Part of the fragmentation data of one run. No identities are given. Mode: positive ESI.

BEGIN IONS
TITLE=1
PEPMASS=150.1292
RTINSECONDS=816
150.1296 100
135.1049 8
82.9461 6
132.1087 5
109.0758 4
88.0773 4
134.0758 4
80.9465 3
91.0558 2
END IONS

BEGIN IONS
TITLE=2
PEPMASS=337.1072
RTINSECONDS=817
337.1101 100
226.9594 15
270.9815 11
149.1406 11
90.9773 10
135.0004 9
335.0898 6
335.2113 6
169.9907 6
269.9947 6
283.9683 6
297.0064 6
263.1614 5
270.9428 5
335.2337 5
335.3671 5
124.9296 4
249.1725 3
END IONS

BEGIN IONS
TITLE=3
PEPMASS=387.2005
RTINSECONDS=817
387.1995 100
385.2534 78
385.0994 19
218.9231 18
385.1900 18
341.1928 15
297.2310 11
184.8921 10
80.9430 10
384.7087 9
265.1032 9
162.9964 8
107.9648 8
345.1983 8
134.9937 8
200.9731 7
363.1888 7
90.9767 6
258.1582 6
342.2047 6
382.1073 6
381.9640 5
END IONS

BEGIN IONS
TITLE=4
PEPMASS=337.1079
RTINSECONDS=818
337.1065 100
335.1810 26
270.9828 19
322.9551 15
133.9777 13
157.1240 13
191.0180 12
202.0068 12
334.9865 12
224.8263 8
335.2248 8
167.9252 8
335.1503 8
335.0994 7
296.3295 7
END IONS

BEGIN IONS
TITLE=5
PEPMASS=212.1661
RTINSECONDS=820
212.1685 100
130.0884 60
83.0873 17
199.0970 15
130.0643 10
170.1916 5
END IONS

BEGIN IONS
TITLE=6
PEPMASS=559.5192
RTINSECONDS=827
559.5196 100
135.0060 5
556.3721 4
90.9720 3
515.3201 3
158.9673 3
557.3747 3
215.1254 2
149.0392 2
352.8055 2
392.9189 2
503.0279 2
495.1768 2
226.9598 2
242.8123 2
452.2974 2
153.0986 2
146.9158 2
229.1530 2
286.9492 2
556.9669 2
339.1308 1
END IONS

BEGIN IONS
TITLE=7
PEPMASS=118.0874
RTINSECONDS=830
118.0863 100
114.9552 6
END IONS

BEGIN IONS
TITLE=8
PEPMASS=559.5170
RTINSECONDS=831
559.5202 100
135.0038 4
456.1413 3
457.2797 3
557.4989 3
132.9920 3
498.4940 3
518.9776 3
242.8531 2
557.1519 2
556.3805 2
379.8560 2
557.3708 2
556.6124 2
184.0720 2
318.0179 2
99.0796 2
248.0652 2
425.2650 2
556.4179 2
165.0812 2
225.1119 2
END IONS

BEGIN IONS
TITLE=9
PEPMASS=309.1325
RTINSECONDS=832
309.1309 100
80.9472 26
140.0748 13
241.1036 13
280.1718 12
147.0053 9
140.9738 9
175.0349 9
97.1032 8
268.3095 8
307.1590 7
269.0031 7
288.0923 7
190.0626 6
END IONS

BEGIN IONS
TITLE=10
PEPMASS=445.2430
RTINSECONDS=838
445.2396 100
443.3049 11
216.9219 5
226.9553 5
337.1083 4
404.9153 4
135.0022 4
310.8406 4
334.8153 4
353.1939 4
424.1834 4
90.9713 3
400.9097 3
191.0028 3
333.1075 3
119.0884 3
147.0389 3
341.1844 3
399.2343 3
80.9489 3
373.8195 3
404.2733 3
END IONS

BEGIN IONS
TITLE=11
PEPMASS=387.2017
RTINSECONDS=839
387.2003 100
385.2563 50
385.2935 32
341.1954 19
216.9255 12
184.8880 10
82.9430 9
148.9360 8
373.4577 6
87.0413 6
250.0468 6
363.0257 6
80.9508 5
132.9917 5
144.9211 5
162.9968 5
218.9135 5
331.9815 5
250.1451 5
316.8402 5
148.9741 4
226.2438 4
END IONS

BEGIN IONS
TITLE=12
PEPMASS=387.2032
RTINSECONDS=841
387.2012 100
385.2588 60
341.1912 17
385.2943 17
216.9281 13
154.0046 7
218.9118 6
138.0537 6
90.9756 5
342.9666 5
156.0988 5
296.3255 5
80.9493 4
275.1678 4
329.1651 4
177.1428 4
385.4392 4
255.1147 4
352.7948 4
341.3465 3
220.9575 3
385.1165 3
END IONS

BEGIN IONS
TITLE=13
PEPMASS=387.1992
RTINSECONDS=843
387.1985 100
385.2550 36
385.2881 18
341.2060 9
385.1357 8
219.0601 7
185.0941 7
339.8644 7
342.2039 6
165.0570 6
324.2022 6
337.0063 6
80.9469 5
202.9005 5
283.1538 5
385.2103 5
81.0723 4
224.9750 4
364.8601 4
219.9203 4
341.1643 4
148.9046 3
END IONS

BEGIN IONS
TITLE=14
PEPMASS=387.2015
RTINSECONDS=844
387.1983 100
385.2574 37
216.9249 7
135.0027 5
148.0025 5
283.1561 5
162.9981 5
237.0345 5
346.1899 4
165.0228 4
355.2021 4
293.9028 4
218.8996 4
328.9267 4
216.9684 3
218.9188 3
304.9911 3
363.9736 3
317.9075 3
338.8316 3
385.1501 3
260.0555 3
END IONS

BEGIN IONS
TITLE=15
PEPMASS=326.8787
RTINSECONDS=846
90.9770 100
158.9651 42
261.8948 23
233.9005 21
279.9135 17
243.8911 16
158.9377 12
285.9153 10
280.9174 9
325.2804 9
135.0112 8
89.0607 7
185.0569 7
302.9221 7
238.9203 7
265.8925 7
284.9068 7
323.9777 7
201.0475 7
309.1831 7
108.9916 6
283.8958 6
END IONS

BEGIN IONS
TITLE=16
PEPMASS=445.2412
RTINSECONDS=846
445.2422 100
443.3363 12
443.2957 12
135.0055 9
90.9804 7
82.9462 6
399.2414 5
443.3889 4
341.1998 4
278.9234 4
310.0227 4
361.0323 4
400.2417 4
442.4080 4
213.1474 3
255.0753 3
332.2861 3
170.9641 3
379.3084 3
443.4429 3
423.9538 3
440.7967 3
END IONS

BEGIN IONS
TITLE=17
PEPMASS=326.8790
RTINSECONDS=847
90.9782 100
158.9650 88
261.8997 25
279.9050 22
135.0064 19
263.8926 17
302.9212 11
325.1726 10
251.9245 9
283.1532 9
174.9908 8
121.1054 8
158.9229 8
325.2518 8
190.9459 7
210.8815 7
238.8816 7
250.1834 7
258.1259 7
308.0567 7
190.0087 6
228.8752 6
END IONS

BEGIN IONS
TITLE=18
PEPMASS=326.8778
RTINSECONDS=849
90.9760 100
158.9661 71
279.9095 37
176.9835 25
325.2065 23
261.8953 21
201.9571 16
243.0066 16
175.0413 14
231.2160 13
325.1281 13
135.0070 13
283.1518 13
325.0971 13
239.0677 12
302.9030 12
82.9450 11
190.8942 11
287.2125 11
263.8895 10
286.8922 10
245.8871 10
END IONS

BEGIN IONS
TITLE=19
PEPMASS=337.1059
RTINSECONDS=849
337.1012 100
134.9979 33
179.0508 16
270.9283 13
113.1285 13
208.9348 13
82.9455 12
115.1330 11
135.1423 11
268.0650 11
296.3379 11
160.0354 10
210.8935 10
296.0863 10
176.1148 9
271.9913 9
268.9527 8
295.0179 8
335.2015 8
242.8893 7
335.3034 7
158.9667 7
END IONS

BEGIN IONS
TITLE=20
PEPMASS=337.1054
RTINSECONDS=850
337.1032 100
135.0022 47
335.1400 13
335.1947 12
296.1305 11
271.9842 10
300.7993 9
266.9801 9
270.9828 8
276.9839 8
156.1128 7
134.0185 7
275.0194 7
335.1074 7
255.7905 6
132.9812 5
END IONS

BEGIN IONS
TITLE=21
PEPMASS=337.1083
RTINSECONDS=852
337.1071 100
135.0055 37
82.9471 19
335.2664 15
270.9752 15
319.2255 14
237.7814 11
226.9584 10
158.9625 10
191.0482 10
201.0128 10
140.9762 10
198.9777 10
269.0002 9
301.1344 9
221.1553 8
271.1085 8
272.9712 8
317.1459 8
335.1465 8
168.1769 8
291.0932 5
END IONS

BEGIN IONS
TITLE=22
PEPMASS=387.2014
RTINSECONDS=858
387.2052 100
385.2613 61
216.9270 16
385.2148 16
175.0000 9
90.9768 6
344.9882 6
341.1854 6
385.3225 5
288.9855 5
341.2456 5
342.1990 5
340.9663 4
189.0188 4
329.1746 4
115.9638 4
213.0454 4
341.1740 4
304.9764 4
344.2227 4
370.1165 4
372.2230 4
END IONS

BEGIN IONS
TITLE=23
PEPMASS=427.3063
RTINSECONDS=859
427.3045 100
226.9491 15
90.9790 8
135.0052 8
425.3947 8
362.9167 7
260.9421 6
155.9812 6
107.9686 5
134.9848 5
90.9281 5
91.9837 4
273.1086 4
184.8604 4
191.9067 4
260.9041 4
162.9944 4
261.0687 3
383.1760 3
195.0436 3
293.0386 3
387.3249 3
END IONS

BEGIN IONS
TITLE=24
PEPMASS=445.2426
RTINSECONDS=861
445.2413 100
399.2397 10
443.3381 10
443.2739 10
216.9328 9
218.9175 7
361.0116 7
242.8636 6
314.2203 6
82.9161 6
214.1219 6
343.3536 6
264.9266 6
443.0485 6
178.1260 5
252.9857 5
379.9882 5
196.9778 5
389.2541 5
163.0017 4
294.2462 4
218.0792 4
END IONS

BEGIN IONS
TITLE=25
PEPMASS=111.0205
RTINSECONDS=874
97.0115 100
88.0065 44
98.0019 20
109.0106 20
106.0085 19
108.0117 8
END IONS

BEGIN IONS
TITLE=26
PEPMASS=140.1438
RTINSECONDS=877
140.1466 100
116.9752 17
100.0885 10
118.9640 7
98.0940 6
134.9845 6
96.0779 5
END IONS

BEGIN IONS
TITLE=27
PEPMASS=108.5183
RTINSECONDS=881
106.0110 100
107.0168 59
98.0123 36
100.0136 36
102.8905 29
END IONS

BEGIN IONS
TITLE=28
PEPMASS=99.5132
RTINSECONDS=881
97.0112 100
98.0085 25
88.0057 23
89.0026 12
92.9452 8
97.1289 7
75.9358 6
79.0058 5
89.0218 5
89.1067 5
END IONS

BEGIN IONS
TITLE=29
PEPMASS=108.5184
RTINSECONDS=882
96.0095 100
87.0056 94
98.0157 55
106.0155 32
97.0091 28
94.0128 15
95.0117 14
107.0182 11
88.0022 8
105.0144 8
99.1154 7
79.9374 6
95.8906 4
99.9456 3
END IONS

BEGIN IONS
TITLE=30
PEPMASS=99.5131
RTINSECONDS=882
97.0102 100
88.0057 23
87.0044 22
96.0090 19
98.0076 18
78.9984 15
74.9383 4
77.9975 3
90.0010 3
89.0018 3
90.9477 2
88.1173 2
END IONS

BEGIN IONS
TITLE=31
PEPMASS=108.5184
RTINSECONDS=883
96.0109 100
87.0045 96
98.0139 56
105.0149 21
97.0093 13
77.9991 12
106.0165 12
95.0139 10
95.9819 7
86.0064 6
90.9486 6
100.0169 5
99.0887 4
90.0092 4
104.0378 4
85.0070 4
96.9727 4
89.9515 4
104.0175 3
END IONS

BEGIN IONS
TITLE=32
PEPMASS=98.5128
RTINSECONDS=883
87.0050 100
96.0112 66
97.0104 54
88.0051 30
95.0131 13
92.9471 7
79.0033 6
86.0098 5
74.9365 3
90.9456 3
END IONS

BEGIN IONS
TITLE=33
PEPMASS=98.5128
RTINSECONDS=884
87.0051 100
96.0096 49
97.0102 43
88.0037 13
90.0118 4
90.9501 4
92.0128 3
87.0394 3
88.0239 3
77.9973 3
95.0130 3
END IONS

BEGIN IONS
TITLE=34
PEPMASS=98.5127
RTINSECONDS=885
87.0044 100
96.0106 87
97.0111 15
88.0063 11
86.0061 9
82.9975 5
88.9522 4
95.0120 4
78.0049 3
88.0343 3
87.0611 3
95.9804 3
90.9487 3
END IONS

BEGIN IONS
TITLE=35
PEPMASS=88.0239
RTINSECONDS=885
86.0080 100
78.0007 30
END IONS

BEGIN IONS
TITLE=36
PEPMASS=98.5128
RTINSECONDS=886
96.0099 100
87.0040 67
97.0099 7
90.9467 6
78.0011 4
86.0087 3
88.0058 3
88.0247 3
89.9629 2
74.9501 2
95.0109 2
END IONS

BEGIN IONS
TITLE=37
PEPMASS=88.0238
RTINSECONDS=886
86.0060 100
77.9989 36
78.0853 26
84.0020 26
END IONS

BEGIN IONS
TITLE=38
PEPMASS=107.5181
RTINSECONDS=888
86.0077 100
87.0040 64
104.0371 31
96.0120 24
98.0176 16
93.0213 15
88.9211 14
79.0155 14
102.0265 14
85.9862 13
88.9536 12
104.0153 12
97.9533 10
95.0152 8
END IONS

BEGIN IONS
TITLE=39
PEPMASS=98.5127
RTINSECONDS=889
96.0098 100
87.0044 89
77.9995 10
90.9469 8
95.0132 7
97.0100 5
88.0035 3
86.0077 3
89.0078 2
89.9654 1
95.8987 1
88.8956 1
86.9814 1
95.1120 1
END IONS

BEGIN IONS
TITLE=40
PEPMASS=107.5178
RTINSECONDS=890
87.0045 100
95.0122 88
96.0102 83
86.0046 81
93.0210 57
98.0134 31
88.9537 12
104.0343 11
96.1176 8
END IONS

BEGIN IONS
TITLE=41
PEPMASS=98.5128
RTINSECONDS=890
96.0101 100
87.0047 76
90.9468 6
95.0125 6
86.0066 5
77.9987 3
82.9980 2
97.0049 1
90.0073 1
85.8646 1
96.1341 1
93.0589 1
END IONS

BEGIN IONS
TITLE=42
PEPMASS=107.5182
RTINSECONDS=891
95.0123 100
86.0069 55
87.0038 51
98.0105 27
77.0023 19
97.9870 15
93.0216 14
90.9520 13
84.9992 13
88.9528 12
99.0123 11
104.0195 11
97.9561 8
END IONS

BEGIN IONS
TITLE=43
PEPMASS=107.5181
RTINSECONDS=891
95.0123 100
86.0054 63
96.0098 59
87.0054 46
93.0216 26
104.0065 12
95.0342 10
90.9504 8
END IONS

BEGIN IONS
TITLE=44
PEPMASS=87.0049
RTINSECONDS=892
87.0049 100
77.0030 26
END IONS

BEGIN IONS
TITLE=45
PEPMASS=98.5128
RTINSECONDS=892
96.0102 100
87.0049 84
86.0065 10
90.9485 7
95.0134 6
97.0097 6
87.0612 2
88.0073 2
86.9824 2
93.9082 2
96.0874 2
90.0079 1
77.9993 1
END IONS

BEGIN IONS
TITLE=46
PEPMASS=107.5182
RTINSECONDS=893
95.0112 100
86.0076 62
87.0037 60
104.0191 21
88.9396 19
98.0118 16
97.9538 14
93.0219 14
99.0137 14
86.9744 10
END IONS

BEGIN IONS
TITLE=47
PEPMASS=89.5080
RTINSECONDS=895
87.0051 100
86.0076 14
78.0005 8
88.0049 6
74.9979 4
87.0994 2
END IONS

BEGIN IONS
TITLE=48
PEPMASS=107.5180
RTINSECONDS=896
86.0073 100
96.0088 34
95.0101 33
93.0253 29
84.0132 24
74.9454 24
END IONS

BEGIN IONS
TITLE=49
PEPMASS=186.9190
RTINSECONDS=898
181.9533 100
163.9424 36
114.9708 34
116.9711 31
117.9807 31
136.9548 26
127.9767 21
97.9704 18
119.9746 17
145.9342 15
128.9509 14
132.9625 14
141.9572 13
144.0015 13
131.8977 12
108.9395 12
111.9647 11
179.9583 11
144.9065 10
84.9443 9
120.9487 9
74.9519 9
END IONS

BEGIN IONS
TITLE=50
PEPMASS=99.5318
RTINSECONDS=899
87.0051 100
96.0105 73
77.9989 11
90.9489 9
88.0055 5
86.0065 5
81.9380 4
97.0100 3
89.0042 3
79.0190 2
87.9465 2
95.0124 1
74.9385 1
87.0691 1
97.8920 1
87.1148 1
88.9533 1
END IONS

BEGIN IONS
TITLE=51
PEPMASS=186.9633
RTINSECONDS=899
181.9517 100
163.9409 84
118.9450 59
117.9780 34
136.9533 32
114.9724 30
84.9608 25
146.9618 23
128.9505 21
133.9759 15
159.9802 15
90.9463 14
119.9546 14
116.9729 13
117.9343 13
157.9996 12
179.9574 12
135.9455 12
97.9695 11
146.9371 10
129.9471 9
129.9738 9
END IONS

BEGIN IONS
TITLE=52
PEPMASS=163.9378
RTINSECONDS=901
84.9605 100
117.9815 15
102.9699 13
116.9555 11
135.9483 11
113.9285 11
117.0545 11
85.9320 10
84.0033 8
125.9745 8
146.0829 8
148.9807 8
97.9696 7
126.9726 7
119.9490 7
136.9604 7
163.9397 7
144.0426 6
137.9577 6
143.9948 5
154.9645 5
145.9875 5
END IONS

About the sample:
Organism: Mus musculus
Acquired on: Bruker impact HD (Q-TOF)
Time: embryonic day 17.5
Material: fetal brain
Study: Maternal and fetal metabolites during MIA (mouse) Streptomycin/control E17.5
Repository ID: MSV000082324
